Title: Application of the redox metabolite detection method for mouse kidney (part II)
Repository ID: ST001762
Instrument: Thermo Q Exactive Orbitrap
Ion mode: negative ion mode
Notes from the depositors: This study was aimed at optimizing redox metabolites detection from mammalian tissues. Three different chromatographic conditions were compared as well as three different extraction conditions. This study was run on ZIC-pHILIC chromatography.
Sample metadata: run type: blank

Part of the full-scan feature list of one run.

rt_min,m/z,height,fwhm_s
3.85,227.129,2.5e4,6
3.87,396.961,2.5e4,9
3.88,131.071,4.6e4,49
3.88,191.020,4.2e4,33
3.88,111.009,3.7e4,28
3.88,238.870,3.0e4,16
3.88,250.948,2.7e4,7
3.88,464.863,2.6e4,4
3.88,297.280,2.5e4,10
3.90,93.018,3.0e4,10
3.90,220.887,2.6e4,5
3.90,159.103,2.5e4,6
3.90,230.155,2.4e4,4
3.93,107.050,4.2e4,30
3.93,128.997,3.9e4,6
3.93,139.938,3.0e4,12
3.93,170.119,2.9e4,12
3.93,300.911,2.8e4,4
3.93,200.942,2.8e4,13
3.93,116.035,2.8e4,9
3.93,152.035,2.6e4,9
3.93,193.123,2.5e4,9
3.93,130.993,2.5e4,6
3.93,223.077,2.4e4,9
3.93,126.020,2.4e4,6
3.95,270.252,4.2e4,3
3.95,137.967,4.0e4,31
3.95,125.061,3.2e4,15
3.95,249.171,2.7e4,9
3.95,348.883,2.7e4,9
3.98,196.867,4.1e4,30
3.98,526.820,3.1e4,7
3.98,180.989,2.9e4,10
3.98,277.144,2.9e4,6
3.98,283.256,2.8e4,12
3.98,242.176,2.6e4,10
3.98,466.988,2.5e4,9
3.98,370.869,2.5e4,4
4.00,187.098,5.0e4,13
4.00,125.900,4.4e4,10
4.00,88.040,4.0e4,12
4.00,173.118,2.9e4,9
4.00,361.888,2.8e4,4
4.00,140.072,2.6e4,7
4.03,185.118,5.2e4,46
4.03,275.935,3.4e4,7
4.03,313.079,3.4e4,4
4.03,133.066,3.3e4,43
4.03,309.280,3.0e4,9
4.03,460.330,2.7e4,9
4.03,74.994,2.5e4,9
4.03,151.077,2.5e4,13
4.05,103.040,4.0e4,42
4.05,159.103,3.1e4,7
4.05,234.932,2.9e4,4
4.05,234.872,2.9e4,7
4.08,172.142,5.1e4,154
4.08,111.009,4.0e4,10
4.08,380.863,3.7e4,10
4.08,192.103,3.0e4,7
4.08,262.153,2.8e4,6
4.08,343.899,2.8e4,6
4.08,313.165,2.6e4,18
4.08,262.145,2.6e4,4
4.08,236.174,2.6e4,10
4.08,236.125,2.4e4,4
4.10,173.082,3.8e4,15
4.10,163.077,2.9e4,27
4.10,260.129,2.7e4,4
4.10,126.092,2.5e4,7
4.13,99.045,4.9e4,24
4.13,138.988,3.2e4,9
4.13,127.040,3.0e4,6
4.13,269.212,2.9e4,10
4.13,193.123,2.8e4,7
4.13,464.991,2.6e4,7
4.13,224.166,2.5e4,3
4.15,145.014,4.2e4,21
4.15,125.900,4.1e4,12
4.15,234.150,3.6e4,13
4.15,197.958,3.5e4,9
4.15,223.076,3.2e4,6
4.15,221.082,3.0e4,7
4.18,257.239,4.1e4,6
4.18,131.071,3.8e4,55
4.18,265.164,3.7e4,4
4.18,283.256,3.2e4,34
4.20,92.022,4.2e4,9
4.20,188.093,4.1e4,15
4.20,196.011,3.4e4,18
4.20,156.953,3.4e4,13
4.20,116.035,3.3e4,22
4.20,74.994,2.6e4,9
4.20,169.135,2.6e4,12
4.20,226.181,2.6e4,4
4.20,305.212,2.6e4,18
4.20,337.206,2.6e4,6
4.20,194.989,2.6e4,6
4.20,311.296,2.5e4,7
4.23,114.020,5.1e4,12
4.23,113.061,4.7e4,73
4.23,194.082,4.6e4,7
4.23,112.040,3.4e4,7
4.23,170.028,3.3e4,9
4.23,178.095,2.8e4,6
4.23,465.304,2.7e4,4
4.23,220.887,2.6e4,9
4.23,235.134,2.6e4,4
4.25,250.948,4.1e4,7
4.25,221.182,3.7e4,18
4.25,238.870,3.5e4,6
4.25,156.955,3.4e4,21
4.25,380.906,3.3e4,15
4.25,170.119,2.9e4,6
4.28,310.902,4.2e4,7
4.28,280.207,3.9e4,8
4.28,180.034,3.5e4,10
4.28,128.939,3.2e4,13
4.28,236.096,2.9e4,6
4.28,311.296,2.5e4,6
4.30,127.076,5.1e4,61
4.30,187.098,3.8e4,13
4.30,191.020,3.2e4,6
4.30,214.833,3.1e4,7
4.30,279.907,2.5e4,9
4.30,223.077,2.5e4,6
4.30,293.194,2.5e4,4
4.32,502.847,2.9e4,7
4.33,211.134,3.8e4,57
4.33,145.014,3.3e4,6
4.33,226.181,3.0e4,6
4.33,542.794,2.5e4,4
4.35,116.080,4.1e4,37
4.35,272.883,3.4e4,3
4.35,402.888,2.7e4,31
4.38,115.004,4.8e4,16
4.38,150.002,4.0e4,39
4.38,127.040,3.9e4,16
4.38,302.928,2.9e4,4
4.38,254.015,2.6e4,4
4.38,119.035,2.5e4,6
4.40,199.098,4.5e4,22
4.40,188.952,4.4e4,30
4.40,139.076,2.8e4,12
4.40,96.009,2.6e4,12
4.40,458.840,2.5e4,4
4.43,182.931,4.3e4,10
4.43,341.115,3.9e4,7
4.43,159.103,3.9e4,7
4.43,105.056,3.6e4,15
4.43,110.025,3.2e4,13
4.43,236.125,2.5e4,4
4.43,309.280,2.4e4,6
4.45,179.056,5.4e4,63
4.45,93.018,3.4e4,9
4.45,93.001,2.9e4,13
4.48,141.056,3.5e4,21
4.48,206.163,3.4e4,6
4.48,237.871,2.8e4,4
4.48,251.165,2.7e4,6
4.48,212.835,2.6e4,6
4.48,466.988,2.5e4,4
4.50,125.900,5.4e4,9
4.50,207.012,4.0e4,12
4.50,180.989,3.1e4,9
4.50,192.103,3.1e4,15
4.50,173.082,3.0e4,7
4.50,162.982,2.8e4,9
4.50,328.925,2.6e4,6
4.50,233.191,2.6e4,9
4.53,133.066,3.1e4,9
4.53,460.331,3.0e4,10
4.53,123.056,3.0e4,6
4.53,235.134,2.8e4,9
4.53,205.832,2.8e4,6
4.53,260.879,2.5e4,6
4.55,191.108,4.8e4,57
4.55,143.035,4.2e4,18
4.55,114.020,3.8e4,19
4.55,277.931,3.2e4,4
4.55,234.872,3.0e4,3
4.55,348.883,2.8e4,13
4.55,250.152,2.6e4,4
4.55,361.888,2.6e4,16
4.58,185.118,5.6e4,66
4.58,111.045,4.4e4,55
4.58,88.040,3.7e4,13
4.58,162.893,3.6e4,37
4.58,86.025,3.2e4,6
4.58,149.061,2.7e4,15
4.58,254.015,2.6e4,4
4.58,310.902,2.5e4,4
4.60,196.011,3.5e4,9
4.60,313.164,3.3e4,6
4.60,313.078,2.9e4,4
4.60,436.829,2.7e4,7
4.60,138.988,2.6e4,15
4.60,139.938,2.6e4,16
4.63,155.071,5.0e4,10
4.63,126.092,3.7e4,19
4.63,78.967,3.5e4,9
4.63,74.994,3.2e4,19
4.63,242.176,2.8e4,16
4.63,267.144,2.7e4,7
4.63,269.139,2.6e4,6
4.63,322.893,2.4e4,10
4.65,77.970,5.4e4,37
4.65,128.997,4.8e4,109
4.65,213.143,4.0e4,51
4.65,192.103,3.4e4,6
4.65,194.082,3.2e4,13
4.65,145.087,3.2e4,6
4.65,236.174,3.1e4,4
4.65,237.871,3.0e4,27
4.65,221.082,2.5e4,3
4.68,199.098,3.9e4,42
4.68,93.001,3.6e4,9
4.68,253.145,3.4e4,4
4.68,161.009,2.7e4,19
4.68,227.165,2.6e4,9
4.68,250.037,2.6e4,4
4.70,71.014,5.2e4,28
4.70,156.953,4.2e4,30
4.70,211.134,3.8e4,49
4.70,234.150,3.3e4,10
4.70,170.028,3.2e4,13
4.70,139.040,2.8e4,7
4.70,145.014,2.7e4,19
4.73,524.828,3.7e4,10
4.73,235.181,2.9e4,12
4.73,269.139,2.5e4,3
4.73,302.928,2.5e4,4
4.75,172.970,4.5e4,66
4.75,122.033,4.0e4,21
4.75,115.004,3.9e4,9
4.75,277.144,3.4e4,7
4.75,132.868,3.1e4,9
4.75,225.149,2.8e4,5
4.78,88.988,4.5e4,82
4.78,328.879,3.8e4,4
4.78,116.080,3.2e4,18
4.78,205.832,3.1e4,19
4.78,178.095,2.8e4,15
4.78,379.910,2.5e4,3
4.80,187.098,5.8e4,9
4.80,168.050,3.4e4,10
4.80,526.819,3.3e4,5
4.80,431.031,3.0e4,13
4.80,160.970,2.7e4,7
4.80,109.041,2.4e4,10
4.83,111.009,4.3e4,52
4.83,380.863,3.9e4,10
4.83,196.011,3.2e4,13
4.83,290.029,3.0e4,6
4.83,277.932,2.7e4,4
4.83,348.883,2.5e4,7
4.85,183.103,5.6e4,49
4.85,126.092,4.0e4,9
4.85,298.156,3.4e4,10
4.85,466.853,2.7e4,6
4.85,242.961,2.4e4,7
4.88,137.024,5.5e4,25
4.88,88.040,4.4e4,18
4.88,191.020,4.3e4,18
4.88,122.025,4.2e4,24
4.88,162.894,3.0e4,19
4.88,93.018,2.9e4,10
4.88,169.135,2.9e4,7
4.88,192.103,2.8e4,6
4.90,275.935,4.2e4,9
4.90,155.071,4.2e4,15
4.90,187.061,3.3e4,15
4.90,239.129,3.2e4,7
4.90,167.108,3.0e4,7
4.90,236.096,2.9e4,9
4.90,252.073,2.9e4,4
4.90,313.078,2.7e4,9
4.90,238.889,2.4e4,6
4.93,125.061,4.4e4,15
4.93,310.902,3.9e4,4
4.93,116.035,3.3e4,9
4.93,74.994,3.3e4,9
4.93,120.972,3.1e4,6
4.93,214.833,2.9e4,18
4.93,328.925,2.8e4,6
4.93,465.305,2.6e4,7
4.95,235.134,2.6e4,6
4.95,234.150,2.8e4,10
4.95,194.989,2.8e4,6
4.95,442.835,2.6e4,9
4.98,146.025,4.7e4,46
4.98,168.050,4.2e4,13
4.98,126.092,3.0e4,6
4.98,121.041,2.9e4,9
4.98,313.910,2.8e4,4
4.98,138.988,2.4e4,12
4.99,300.911,3.1e4,19
5.00,265.164,3.7e4,4
5.00,207.012,3.6e4,24
5.00,180.034,3.1e4,22
5.00,178.095,2.8e4,13
5.00,490.411,2.6e4,10
5.00,302.928,2.6e4,9
5.03,240.871,5.0e4,5
5.03,156.955,3.3e4,36
5.03,269.212,2.7e4,9
5.03,199.007,2.6e4,6
5.03,339.327,2.4e4,3
5.05,169.087,5.0e4,33
5.05,246.930,3.7e4,4
5.05,123.056,3.4e4,7
5.05,234.932,3.2e4,12
5.05,337.206,2.8e4,6
5.05,249.171,2.6e4,9
5.05,235.182,2.6e4,7
5.05,152.035,2.6e4,7
5.05,225.150,2.5e4,13
5.08,196.867,4.4e4,49
5.08,327.181,3.2e4,6
5.08,163.040,2.5e4,7
5.08,237.950,2.4e4,3
5.10,223.028,5.6e4,36
5.10,220.147,5.1e4,6
5.10,442.834,3.9e4,7
5.10,272.883,3.5e4,6
5.10,238.870,3.4e4,16
5.10,173.118,3.3e4,6
5.10,260.129,2.6e4,10
5.13,172.143,4.7e4,34
5.13,353.201,4.0e4,4
5.13,143.035,3.4e4,28
5.13,208.935,3.1e4,12
5.13,312.011,2.4e4,16
5.13,139.077,2.4e4,9
5.15,421.856,2.7e4,4
5.15,251.165,2.6e4,6
5.15,498.832,2.6e4,4
5.18,127.897,4.1e4,24
5.18,131.071,3.7e4,25
5.18,156.952,3.4e4,13
5.18,262.153,3.0e4,16
5.18,159.103,3.0e4,15
5.18,438.866,2.7e4,4
5.18,309.280,2.7e4,9
5.20,337.899,2.6e4,9
5.20,132.924,2.6e4,12
5.23,72.993,3.7e4,13
5.23,123.009,3.2e4,12
5.23,424.870,2.7e4,6
5.23,220.887,2.5e4,12
5.23,240.143,2.4e4,5
5.25,179.056,5.2e4,90
5.25,155.071,4.6e4,43
5.25,169.123,3.5e4,28
5.25,502.847,3.1e4,6
5.25,221.182,3.1e4,4
5.25,199.134,3.0e4,9
5.25,269.212,2.6e4,6
5.25,93.019,2.4e4,12
5.27,355.188,4.1e4,19
5.27,203.834,3.4e4,7
5.27,194.988,3.2e4,7
5.27,270.252,3.2e4,4
5.27,172.970,3.0e4,10
5.27,96.009,2.7e4,7
5.27,353.201,2.5e4,13
5.30,113.061,5.8e4,72
5.30,122.033,4.3e4,25
5.30,137.967,4.1e4,64
5.30,170.028,3.8e4,36
5.30,207.012,3.6e4,6
5.30,236.174,3.0e4,4
5.32,116.080,4.5e4,46
5.32,234.158,3.7e4,7
5.32,197.958,3.6e4,10
5.32,161.046,3.1e4,7
5.32,249.171,3.0e4,4
5.32,178.095,2.9e4,15
5.32,196.011,2.8e4,6
5.32,93.019,2.5e4,6
5.35,223.134,4.1e4,7
5.35,114.020,4.1e4,13
5.35,125.024,3.4e4,18
5.35,253.144,3.3e4,7
5.35,201.113,3.2e4,25
5.35,265.164,3.1e4,4
5.35,153.092,3.0e4,9
5.35,460.330,2.9e4,4
5.35,237.871,2.7e4,9
5.35,173.046,2.5e4,9
5.37,101.981,4.4e4,51
5.37,88.040,3.4e4,42
5.37,127.040,3.3e4,10
5.37,311.296,2.9e4,4
5.37,123.056,2.8e4,12
5.37,235.134,2.6e4,4
5.37,273.917,2.4e4,6
5.40,168.050,3.8e4,18
5.40,173.082,3.5e4,19
5.40,314.887,3.1e4,15
